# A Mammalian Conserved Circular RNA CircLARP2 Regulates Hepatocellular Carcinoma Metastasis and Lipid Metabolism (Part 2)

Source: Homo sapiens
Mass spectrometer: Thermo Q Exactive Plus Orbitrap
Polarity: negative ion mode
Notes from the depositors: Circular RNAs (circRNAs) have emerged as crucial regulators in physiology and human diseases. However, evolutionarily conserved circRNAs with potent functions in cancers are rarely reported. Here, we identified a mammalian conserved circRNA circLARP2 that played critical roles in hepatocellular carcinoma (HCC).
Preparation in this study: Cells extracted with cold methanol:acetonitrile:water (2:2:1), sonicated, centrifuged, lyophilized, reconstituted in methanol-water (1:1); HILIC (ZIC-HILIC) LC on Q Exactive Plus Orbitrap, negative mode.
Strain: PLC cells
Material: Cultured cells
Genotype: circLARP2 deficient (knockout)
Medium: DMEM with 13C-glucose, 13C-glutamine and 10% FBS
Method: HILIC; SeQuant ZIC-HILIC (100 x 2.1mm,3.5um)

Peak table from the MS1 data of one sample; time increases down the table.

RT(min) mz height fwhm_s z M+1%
7.31 335.907 1.9e5 27 - -
7.31 185.911 1.6e5 25 - -
7.33 346.862 2.3e5 27 - -
7.33 810.819 1.6e5 18 - -
7.34 580.867 2.4e5 22 - -
7.34 528.840 2.1e5 25 - -
7.35 250.964 1.9e5 38 - -
7.36 442.894 8.2e5 38 - -
7.36 385.939 3.4e5 38 - -
7.36 580.398 2.2e5 3 1 36
7.37 129.976 3.3e5 39 - -
7.37 527.395 2.7e5 3 1 24
7.37 460.852 2.0e5 26 - -
7.37 471.882 1.7e5 25 - -
7.38 724.873 8.7e5 30 - -
7.38 510.882 7.9e5 38 - -
7.38 538.869 7.7e5 26 - -
7.38 860.848 3.9e5 18 - -
7.38 736.829 3.2e5 30 1 20
7.38 333.938 2.0e5 38 - -
7.38 804.817 2.0e5 29 - -
7.38 590.825 1.6e5 37 - -
7.38 512.879 2.6e5 31 - -
7.39 409.311 4.4e5 2 1 26
7.39 716.841 1.5e5 18 - -
7.40 401.925 1.5e5 21 - -
7.40 113.989 3.4e5 40 - -
7.41 470.881 8.2e5 27 - -
7.41 249.964 4.9e5 39 - -
7.41 674.843 4.0e5 25 - -
7.41 589.901 3.1e5 27 - -
7.41 742.831 2.5e5 24 - -
7.41 118.927 2.2e5 9 - -
7.41 648.854 1.7e5 18 - -
7.41 606.856 5.5e5 26 - -
7.41 430.925 4.1e5 27 - -
7.41 498.913 2.8e5 26 - -
7.41 265.950 1.6e5 36 - -
7.42 266.919 8.3e5 39 - -
7.42 102.957 6.9e5 12 - -
7.42 317.951 5.5e5 38 - -
7.42 308.916 4.7e5 38 - -
7.42 566.900 2.6e5 25 - -
7.42 634.888 2.2e5 25 1 20
7.42 792.860 6.3e5 19 - -
7.42 668.841 4.7e5 38 - -
7.42 714.844 3.9e5 30 - -
7.42 702.875 1.5e5 14 - -
7.43 374.906 8.7e5 38 - -
7.43 782.832 3.1e5 20 - -
7.43 578.869 7.1e5 38 - -
7.43 104.954 3.1e5 39 - -
7.43 444.891 2.6e5 38 - -
7.43 928.835 2.3e5 14 - -
7.44 421.311 4.3e5 2 1 28
7.45 318.952 2.2e5 30 - -
7.46 691.189 3.0e5 1 1 18
7.46 759.176 2.5e5 1 - -
7.46 582.414 2.4e5 2 1 37
7.46 827.165 1.8e5 1 - -
7.48 499.182 2.2e5 5 - -
7.48 437.197 1.6e5 2 - -
7.49 555.214 7.7e5 4 1 25
7.49 117.919 6.3e5 3 - -
7.49 295.304 6.3e5 2 1 18
7.49 134.894 5.7e5 2 - -
7.49 114.934 5.4e5 3 - -
7.49 431.194 5.2e5 3 1 21
7.49 156.981 5.2e5 3 - -
7.49 160.935 5.2e5 2 - -
7.49 297.311 4.6e5 2 1 11
7.49 291.291 3.9e5 2 1 29
7.49 199.851 3.8e5 2 - -
7.49 657.505 3.7e5 2 1 45
7.49 428.186 3.6e5 1 1 42
7.49 113.926 3.6e5 4 - -
7.49 725.492 3.5e5 2 1 40
7.49 402.163 3.5e5 1 1 23
7.49 201.859 3.3e5 31 - -
7.49 650.458 2.9e5 1 1 57
7.49 793.480 2.8e5 2 1 33
7.49 666.453 2.6e5 1 1 53
7.49 589.518 2.2e5 2 1 43
7.49 395.229 2.0e5 1 - -
7.49 289.284 1.8e5 2 1 32
7.49 230.869 1.7e5 31 - -
7.49 470.197 1.6e5 2 1 38
7.49 669.461 1.6e5 2 1 42
7.49 393.223 1.6e5 2 - -
7.49 293.298 5.9e5 2 1 28
7.49 381.195 2.8e5 2 - -
7.49 197.049 2.4e5 2 - -
7.49 505.185 2.1e5 3 - -
7.49 299.318 1.9e5 2 - -
7.49 136.891 1.7e5 1 - -
7.50 412.192 1.6e5 5 - -
7.51 560.333 3.3e5 3 1 31
7.52 309.280 1.0e6 2 1 23
7.52 311.286 8.0e5 2 1 22
7.53 623.201 3.6e5 3 - -
7.53 691.188 2.9e5 2 1 27
7.53 759.176 1.6e5 2 1 40
7.55 102.957 6.5e5 2 - -
7.55 392.865 2.5e5 3 - -
7.56 174.956 2.2e5 22 - -
7.56 148.919 2.4e5 46 - -
7.57 146.923 5.8e5 25 - -
7.58 129.936 1.6e5 2 - -
7.58 260.916 7.3e5 34 - -
7.58 600.853 5.9e5 33 - -
7.58 668.841 4.2e5 28 1 17
7.58 326.903 3.4e5 29 - -
7.58 262.911 2.8e5 32 - -
7.58 383.189 2.6e5 2 - -
7.58 197.049 2.3e5 3 - -
7.59 134.894 6.6e5 3 - -
7.59 190.928 4.6e5 32 - -
7.59 146.938 3.1e5 33 - -
7.59 466.873 3.0e5 31 - -
7.59 136.891 2.4e5 2 - -
7.59 118.899 2.4e5 2 - -
7.59 118.927 2.3e5 5 - -
7.59 195.033 2.2e5 3 - -
7.59 602.848 2.2e5 32 1 19
7.60 464.878 7.1e5 33 - -
7.60 394.890 5.1e5 26 1 7
7.60 194.924 4.9e5 39 - -
7.60 258.916 2.0e5 14 - -
7.60 397.332 2.4e5 2 - -
7.60 311.286 1.8e5 2 - -
7.60 670.836 1.7e5 18 - -
7.61 102.957 6.3e5 1 - -
7.61 128.950 4.3e5 3 - -
7.64 342.872 2.9e5 34 - -
7.64 423.348 2.5e5 2 1 33
7.64 346.862 1.5e5 28 - -
7.66 532.866 6.3e5 33 - -
7.66 646.856 5.5e5 38 - -
7.66 430.925 4.9e5 50 - -
7.66 482.837 2.3e5 19 1 29
7.66 804.816 1.9e5 7 - -
7.66 478.847 1.9e5 18 - -
7.66 469.913 1.8e5 29 - -
7.66 340.940 1.5e5 29 - -
7.66 294.950 2.6e5 57 - -
7.66 335.296 1.9e5 3 - -
7.66 539.870 1.7e5 33 - -
7.66 220.846 1.5e5 4 - -
7.67 388.858 2.0e5 31 - -
7.67 102.933 1.7e5 49 - -
7.67 184.916 1.6e5 39 - -
7.68 188.903 3.6e5 50 - -
7.70 215.921 2.5e5 34 - -
7.70 199.851 1.9e5 11 - -
7.70 902.607 1.6e5 4 - -
7.70 136.894 1.6e5 22 - -
7.71 386.862 2.8e5 34 - -
7.71 318.874 2.0e5 31 - -
7.71 296.890 2.0e5 41 - -
7.71 266.919 9.0e5 54 - -
7.71 240.929 4.9e5 58 - -
7.71 285.877 3.6e5 34 - -
7.71 223.841 2.9e5 38 - -
7.71 313.909 2.6e5 37 - -
7.71 410.860 2.2e5 33 - -
7.71 265.950 1.9e5 45 - -
7.71 596.827 1.8e5 29 - -
7.73 185.911 1.8e5 16 - -
7.73 414.849 1.7e5 31 - -
7.73 392.865 2.9e5 43 - -
7.74 901.604 1.6e5 7 - -
7.75 900.600 1.7e5 16 - -
7.76 664.815 1.6e5 20 - -
7.77 102.957 7.3e5 12 - -
7.77 172.941 1.5e5 48 - -
7.77 702.875 1.5e5 30 - -
7.79 312.909 9.2e5 42 - -
7.79 118.927 1.5e5 2 - -
7.80 810.819 2.1e5 33 - -
7.80 274.885 2.1e5 33 - -
7.80 282.883 1.7e5 32 - -
7.81 196.937 1.7e5 58 - -
7.85 148.061 5.8e5 3 1 6
7.85 426.923 1.5e5 27 - -
7.85 716.841 1.9e5 33 - -
7.86 102.957 7.9e5 3 - -
7.86 201.859 2.7e5 29 - -
7.86 534.861 2.3e5 36 - -
7.86 168.921 1.6e5 38 - -
7.86 580.866 3.0e5 46 - -
7.88 470.881 9.6e5 53 - -
7.88 374.906 1.0e6 57 - -
7.88 442.894 9.9e5 54 - -
7.88 117.919 3.8e5 4 - -
7.88 444.891 3.2e5 47 - -
7.90 538.868 8.9e5 52 - -
7.90 578.869 8.8e5 48 - -
7.90 606.856 6.8e5 35 - -
7.90 362.938 5.2e5 45 - -
7.90 782.832 3.5e5 31 - -
7.90 742.831 3.2e5 34 - -
7.90 498.913 3.2e5 35 1 25
7.90 736.829 3.0e5 32 - -
7.90 333.938 2.9e5 45 - -
7.90 634.888 2.0e5 29 - -
7.90 528.840 2.0e5 29 - -
7.90 460.852 2.0e5 35 - -
7.90 471.882 1.8e5 42 - -
7.90 129.976 3.6e5 32 - -
7.92 324.877 2.5e5 35 - -
7.92 918.806 1.6e5 34 - -
7.93 996.822 1.6e5 24 - -
7.93 335.907 2.0e5 43 - -
7.94 403.895 2.5e5 45 - -
7.95 648.854 2.0e5 26 - -
7.95 148.061 6.3e5 13 - -
7.95 117.919 3.6e5 9 - -
7.96 599.426 6.3e5 2 1 37
7.96 860.848 5.4e5 36 - -
7.96 593.406 3.9e5 2 1 33
7.96 136.894 1.6e5 7 - -
7.97 386.939 2.1e5 32 - -
7.97 376.903 3.3e5 50 - -
7.98 714.844 4.9e5 37 - -
7.98 607.858 1.7e5 17 - -
8.00 104.954 3.3e5 58 - -
8.01 308.916 5.7e5 58 - -
8.02 850.819 2.2e5 33 - -
8.02 170.944 3.7e5 58 - -
8.03 249.964 6.9e5 58 - -
8.03 521.913 4.7e5 56 - -
8.06 318.952 2.7e5 58 - -
8.06 454.927 2.1e5 57 - -
8.06 401.925 1.8e5 24 - -
8.06 226.963 8.8e5 55 - -
8.06 717.519 2.0e5 3 1 49
8.07 510.881 9.4e5 57 - -
8.07 792.860 8.6e5 38 - -
8.07 674.843 4.7e5 34 1 26
8.07 589.901 4.4e5 56 - -
8.07 566.900 3.3e5 44 - -
8.08 512.878 3.1e5 49 - -
8.08 657.889 2.5e5 56 - -
8.12 610.445 1.9e5 3 1 35
8.13 102.957 8.4e5 17 - -
8.14 446.376 1.8e5 2 - -
8.15 453.926 5.0e5 56 - -
8.15 250.964 2.3e5 49 - -
8.15 690.450 1.9e5 2 1 46
8.15 928.835 3.8e5 28 - -
8.17 341.324 2.3e5 3 - -
8.17 473.286 2.3e5 2 1 28
8.17 609.261 1.6e5 2 - -
8.17 379.283 1.6e5 2 - -
8.17 541.273 1.6e5 2 - -
8.17 583.245 1.5e5 3 - -
8.17 405.298 2.4e5 2 1 30
8.18 311.295 8.4e5 2 1 23
8.18 651.233 1.8e5 2 1 32
8.19 102.957 7.2e5 3 - -
8.19 128.950 5.3e5 50 - -
8.21 129.976 3.5e5 27 - -
8.21 199.931 2.9e5 54 - -
8.21 424.928 2.1e5 48 - -
8.21 288.953 2.0e5 43 - -
8.21 356.940 1.8e5 9 - -
8.21 114.990 1.8e5 43 - -
8.21 492.915 1.6e5 38 - -
8.23 590.902 1.7e5 9 - -
8.26 363.327 1.7e5 3 1 31
8.26 102.957 7.5e5 4 - -
8.26 146.923 3.7e5 11 - -
8.26 132.942 3.3e5 33 - -
8.26 522.914 1.8e5 20 - -
8.26 810.819 1.8e5 7 - -
8.28 102.957 6.7e5 4 - -
8.28 317.951 6.6e5 58 - -
8.29 756.518 2.2e5 2 - -
8.29 763.561 2.1e5 3 1 37
8.30 759.529 1.5e5 2 - -
8.31 734.438 3.9e5 3 1 39
8.31 666.450 7.7e5 3 1 43
8.32 669.460 3.6e5 2 1 37
8.32 802.426 2.0e5 3 - -
8.32 737.448 1.5e5 3 - -
8.34 706.503 2.5e5 2 1 30
8.35 118.030 3.8e5 116 - -
8.35 120.066 2.0e5 64 - -
8.36 114.990 1.7e5 14 - -
8.38 181.976 2.0e5 57 - -
8.40 621.437 2.3e5 2 - -
8.41 385.939 4.7e5 58 - -
8.41 134.865 1.7e5 28 - -
8.42 102.957 6.7e5 10 - -
8.44 761.545 3.6e5 2 1 51
8.44 829.533 2.0e5 2 1 64
8.46 760.492 3.4e5 2 1 58
8.46 117.919 3.7e5 5 - -
8.49 116.921 1.0e6 3 - -
8.49 132.868 3.2e5 16 - -
8.49 801.540 4.1e5 2 1 48
8.49 809.567 3.4e5 2 1 59
8.49 807.560 2.5e5 2 1 70
8.49 798.530 1.8e5 2 1 51
8.49 877.554 1.6e5 2 1 74
8.50 148.061 6.6e5 52 - -
8.50 134.047 2.0e5 40 - -
8.50 869.527 1.9e5 2 1 59
8.50 813.581 1.7e5 1 - -
8.52 827.556 5.4e5 2 1 42
8.52 824.546 3.0e5 2 1 49
8.52 803.528 2.0e5 2 1 52
8.52 813.561 1.7e5 2 - -
8.52 895.540 1.7e5 3 1 55
8.52 741.562 4.9e5 2 1 57
8.52 733.535 4.8e5 2 1 65
8.52 737.548 4.7e5 2 1 61
8.52 745.575 4.1e5 2 1 32
8.52 731.528 3.2e5 2 - -
8.52 725.508 2.8e5 2 1 55
8.52 118.030 2.7e5 7 1 8
8.52 732.532 2.6e5 2 - -
8.52 730.525 2.0e5 2 - -
8.52 786.508 1.6e5 2 - -
8.52 729.522 1.5e5 2 - -
8.54 759.550 7.1e5 3 1 61
8.54 757.544 4.7e5 3 - -
8.54 755.537 2.4e5 3 - -
8.54 754.533 1.6e5 2 - -
8.55 751.524 6.5e5 3 1 55
8.55 763.564 5.6e5 3 1 50
8.55 758.547 4.6e5 3 - -
8.55 756.540 3.3e5 3 - -
8.55 767.577 3.3e5 2 1 67
8.55 771.591 3.1e5 2 1 44
8.55 748.514 2.8e5 3 1 50
8.55 829.544 2.6e5 2 1 50
8.55 819.511 2.2e5 2 1 54
8.55 827.540 2.0e5 1 1 72
8.55 825.531 1.6e5 2 1 80
8.57 777.539 9.9e5 5 1 49
8.57 774.529 5.1e5 6 1 53
8.57 787.573 4.9e5 2 1 55
8.57 785.566 4.0e5 6 - -
8.57 463.285 3.6e5 2 1 33
8.57 786.569 3.5e5 2 - -
8.57 784.563 2.7e5 3 - -
8.57 791.586 2.6e5 2 1 56
8.57 783.559 2.3e5 3 - -
8.57 782.556 1.6e5 3 - -
8.57 845.527 2.8e5 5 1 48
8.57 795.600 1.6e5 2 1 54
8.58 727.562 5.6e5 2 1 51
8.58 733.582 2.5e5 2 1 40
8.59 787.522 8.6e5 2 1 40
8.59 729.568 6.5e5 2 1 44
8.59 725.555 3.7e5 2 1 49
8.59 855.509 3.1e5 2 1 47
8.59 748.565 2.0e5 3 - -
8.59 795.549 1.8e5 2 1 55
8.59 799.563 1.7e5 2 1 45
8.62 755.584 8.1e5 2 1 41
8.62 813.538 7.9e5 3 1 48
8.62 753.577 6.1e5 2 1 50
8.62 736.493 4.5e5 3 1 48
8.62 759.597 3.5e5 3 1 31
8.62 751.571 3.2e5 3 1 57
8.62 739.503 1.8e5 3 1 60
8.62 821.565 1.7e5 3 1 46
8.62 749.565 1.5e5 3 1 51
8.62 881.526 2.5e5 3 1 46
8.62 823.571 2.0e5 3 1 42
8.64 800.545 3.5e5 4 1 49
8.64 803.555 5.8e5 3 1 48
8.64 871.543 2.1e5 6 1 39
8.66 689.487 2.0e5 3 1 49
8.67 686.477 3.3e5 4 1 46
8.69 762.508 3.6e5 6 1 45
8.69 121.029 2.4e5 4 - -
8.71 588.897 4.4e5 3 1 11
8.71 306.919 3.3e5 6 - -
8.71 238.931 3.3e5 7 - -
8.71 266.919 2.3e5 7 1 12
8.71 656.885 1.9e5 4 1 17
8.71 470.881 1.7e5 6 1 20
8.71 284.877 1.6e5 7 - -
8.71 198.931 8.2e5 7 - -
8.71 520.910 7.5e5 6 - -
8.71 334.906 3.8e5 7 1 11
8.71 226.963 3.2e5 7 - -
8.71 402.894 3.2e5 6 1 14
8.71 396.891 2.2e5 6 - -
8.71 596.490 2.1e5 2 1 43
8.71 374.906 1.9e5 4 - -
8.71 328.903 1.8e5 8 - -
8.72 102.957 2.2e5 7 - -
8.72 118.030 3.0e5 18 1 10
8.72 128.950 2.4e5 5 - -
8.73 829.572 2.1e5 4 1 47
8.73 815.555 1.9e5 2 1 40
